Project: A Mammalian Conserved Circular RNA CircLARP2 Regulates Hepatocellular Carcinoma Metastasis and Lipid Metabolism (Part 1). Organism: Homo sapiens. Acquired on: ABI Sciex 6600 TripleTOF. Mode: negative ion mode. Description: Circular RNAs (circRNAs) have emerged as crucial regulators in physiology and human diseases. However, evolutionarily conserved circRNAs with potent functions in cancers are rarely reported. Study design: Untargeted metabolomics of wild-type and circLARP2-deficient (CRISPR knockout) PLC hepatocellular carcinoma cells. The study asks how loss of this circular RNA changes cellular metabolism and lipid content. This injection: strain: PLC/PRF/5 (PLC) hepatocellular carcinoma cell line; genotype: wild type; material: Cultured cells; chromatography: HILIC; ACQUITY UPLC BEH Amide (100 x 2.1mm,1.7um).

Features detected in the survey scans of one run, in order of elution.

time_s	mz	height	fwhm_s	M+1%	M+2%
875	820.616	1.1e5	8	71	-
876	666.643	4.7e5	7	44	-
876	702.621	4.4e5	6	44	38
876	810.642	3.7e5	12	53	18
876	780.637	1.3e5	7	52	-
877	712.649	1.2e6	7	49	14
877	814.636	2.9e5	7	56	-
877	758.610	2.1e5	9	55	-
879	824.702	8.0e5	8	51	18
879	762.530	5.8e5	8	47	11
879	794.601	5.6e5	8	48	20
879	852.613	3.5e5	10	56	22
879	779.540	2.1e5	8	56	-
879	1316.247	2.0e5	5	91	46
879	920.600	1.3e5	10	60	-
879	714.544	1.1e5	8	55	-
879	816.598	9.7e4	5	54	-
879	902.734	9.3e4	7	69	-
880	938.695	7.0e5	8	63	26
880	860.678	6.8e5	6	57	51
880	664.628	5.8e5	10	46	-
880	724.650	3.7e5	6	52	18
880	1006.683	2.6e5	8	63	22
880	1306.217	2.2e5	5	91	65
880	844.684	1.9e5	13	74	-
880	719.634	1.7e5	8	-	-
880	769.510	1.1e5	9	53	-
881	1000.771	1.1e6	7	66	25
881	710.633	5.3e5	7	57	-
881	662.612	3.2e5	7	46	-
881	1068.758	1.3e5	7	49	-
882	1114.764	1.1e6	7	61	24
882	1182.752	4.6e5	7	65	21
882	1036.748	3.7e5	8	64	47
882	1250.738	1.5e5	9	79	-
882	1104.736	1.4e5	6	53	46
882	1146.686	1.2e5	10	61	-
882	1198.719	1.1e5	9	74	-
882	872.569	1.1e5	50	-	-
882	1131.745	9.2e4	6	-	-
883	1010.710	5.1e5	11	57	23
883	700.603	2.3e5	8	45	47
883	882.700	1.1e5	11	76	-
883	932.692	1.0e5	10	-	-
883	1000.677	9.6e4	12	-	-
884	1078.698	2.2e5	12	59	22
884	658.594	1.0e5	7	48	-
885	890.689	7.2e5	11	55	19
885	860.698	2.6e5	24	-	-
885	958.676	1.5e5	11	52	-
886	954.758	1.7e5	9	48	-
888	669.571	1.1e6	6	38	10
888	659.542	4.3e5	8	40	38
888	226.967	2.7e5	101	-	-
888	814.494	1.6e5	8	43	-
888	787.644	1.1e5	14	34	-
888	686.561	1.0e5	9	54	-
888	283.265	1.0e5	9	-	-
888	974.761	9.7e4	9	67	-
888	933.695	9.7e4	13	65	-
888	1294.142	9.5e4	5	93	-
889	984.693	8.7e5	11	59	21
889	1052.681	3.9e5	11	59	23
889	906.676	1.6e5	10	57	43
889	1114.654	1.0e5	11	64	-
889	299.920	9.7e4	53	-	-
889	1188.656	9.4e4	13	59	-
890	827.705	3.4e5	10	63	19
890	980.774	2.7e5	12	61	-
890	966.721	1.1e5	10	66	-
890	974.665	1.0e5	13	66	44
890	1046.665	9.9e4	9	45	-
891	955.714	9.5e5	10	60	19
891	1023.702	4.1e5	11	65	19
891	1120.669	1.8e5	12	77	22
891	877.698	1.7e5	11	48	37
891	852.653	1.3e5	8	57	-
891	858.685	1.3e5	31	-	-
891	1085.673	1.2e5	10	46	-
891	1017.685	1.1e5	10	62	-
891	945.684	1.1e5	9	53	41
891	1159.678	1.0e5	11	54	-
891	721.602	9.8e4	8	53	-
892	1091.690	2.0e5	11	65	20
893	1051.772	1.0e5	9	54	-
894	983.784	3.4e5	10	61	22
894	1012.775	2.8e5	17	69	-
896	1009.800	1.5e5	15	65	-
896	225.898	1.3e5	48	-	-
897	668.615	4.4e5	8	51	33
897	218.983	1.9e5	101	-	-
898	854.669	4.5e5	8	57	-
898	442.896	1.6e5	47	-	-
898	1038.792	1.3e5	20	66	-
898	922.656	1.2e5	8	62	-
899	672.610	3.1e5	8	50	50
899	636.633	1.3e5	8	54	-
899	664.628	1.2e5	8	53	-
899	628.606	9.4e4	8	-	-
900	642.599	2.0e5	5	45	37
900	488.896	1.9e5	94	-	-
900	436.879	1.6e5	48	-	-
900	508.878	1.3e5	97	-	-
900	699.629	1.2e5	8	49	-
900	504.867	1.2e5	96	-	-
900	1048.797	1.1e5	6	56	-
900	308.917	1.1e5	47	-	-
902	652.628	9.8e5	7	50	12
902	371.902	1.2e5	51	-	-
902	704.659	1.2e5	6	-	-
902	910.740	1.2e5	6	52	-
902	439.890	1.1e5	26	-	-
902	1006.788	9.9e4	19	64	-
902	482.879	9.7e4	48	-	-
903	674.648	7.2e5	6	54	14
903	737.645	5.9e5	5	-	-
903	452.925	4.8e5	92	-	-
903	788.642	3.7e5	5	46	-
903	300.903	2.6e5	49	-	-
903	802.563	2.2e5	13	45	-
903	834.632	1.2e5	5	-	-
903	303.915	9.5e4	55	-	-
904	378.920	8.8e5	100	-	-
904	896.639	7.4e5	8	56	14
904	964.628	3.2e5	8	52	-
904	1032.614	2.1e5	4	56	-
904	372.903	1.9e5	99	-	-
904	650.871	1.2e5	16	-	-
904	886.612	1.2e5	4	46	-
904	656.887	9.8e4	12	-	-
904	716.526	9.3e4	33	-	-
905	874.694	6.7e5	8	59	38
905	304.915	6.2e5	101	-	-
905	1011.766	2.9e5	10	-	-
905	878.665	1.7e5	8	-	-
905	624.871	1.2e5	17	-	-
906	203.060	5.3e5	102	-	-
906	764.602	1.4e5	7	-	-
906	1088.684	1.1e5	6	-	-
906	217.113	9.8e4	89	-	-
907	776.546	1.1e6	11	50	12
907	952.710	1.1e6	7	61	21
907	838.718	1.1e6	8	64	19
907	694.972	6.8e5	7	46	12
907	793.555	5.7e5	9	64	17
907	694.321	4.4e5	6	-	-
907	1020.698	3.5e5	7	57	-
907	901.712	1.8e5	14	-	-
907	724.648	1.7e5	9	48	-
907	736.646	1.0e5	6	-	-
907	530.868	9.5e4	14	-	-
908	738.665	1.1e6	8	46	13
908	733.648	4.6e5	8	67	-
908	1412.264	4.2e5	6	95	42
908	824.595	3.3e5	6	42	-
908	861.544	2.0e5	9	49	-
908	1534.363	1.7e5	4	83	-
908	1351.181	1.7e5	7	68	-
908	778.597	1.5e5	7	-	-
908	942.816	1.4e5	8	-	-
908	1037.783	1.3e5	14	-	-
909	808.615	1.1e6	10	61	26
909	1334.248	1.0e6	9	100	82
909	830.611	4.1e5	8	49	-
909	392.391	3.8e5	7	-	-
909	752.598	1.7e5	8	-	-
909	221.155	1.2e5	8	-	-
909	716.622	1.2e5	9	-	-
909	1361.266	1.0e5	9	111	-
909	462.881	9.9e4	78	-	-
909	430.929	9.4e4	61	-	-
909	765.605	9.1e4	9	-	-
910	694.286	4.0e5	7	50	-
910	728.558	2.2e5	12	44	98
910	440.890	2.0e5	84	-	-
910	1480.251	1.7e5	5	71	-
910	710.669	9.6e4	5	-	-
910	284.933	9.5e4	49	-	-
911	446.908	4.9e5	98	-	-
911	514.895	2.9e5	98	-	-
911	288.938	2.5e5	101	-	-
911	336.943	1.3e5	62	-	-
911	1417.921	1.0e5	11	115	-
912	384.937	8.6e5	98	11	-
912	817.653	5.0e5	7	71	-
912	988.778	4.9e5	8	81	30
912	1014.793	4.6e5	10	84	22
912	520.912	3.2e5	73	-	-
912	420.909	2.5e5	40	-	-
912	582.883	2.4e5	22	-	-
912	294.954	2.0e5	98	-	-
912	264.935	1.8e5	100	-	-
912	352.921	1.5e5	77	-	-
912	926.726	1.4e5	13	-	-
912	885.643	1.4e5	6	-	-
912	394.893	1.3e5	45	-	-
912	650.871	1.2e5	20	-	-
912	327.923	1.1e5	94	-	-
912	268.955	1.1e5	24	-	-
912	254.918	1.0e5	44	-	-
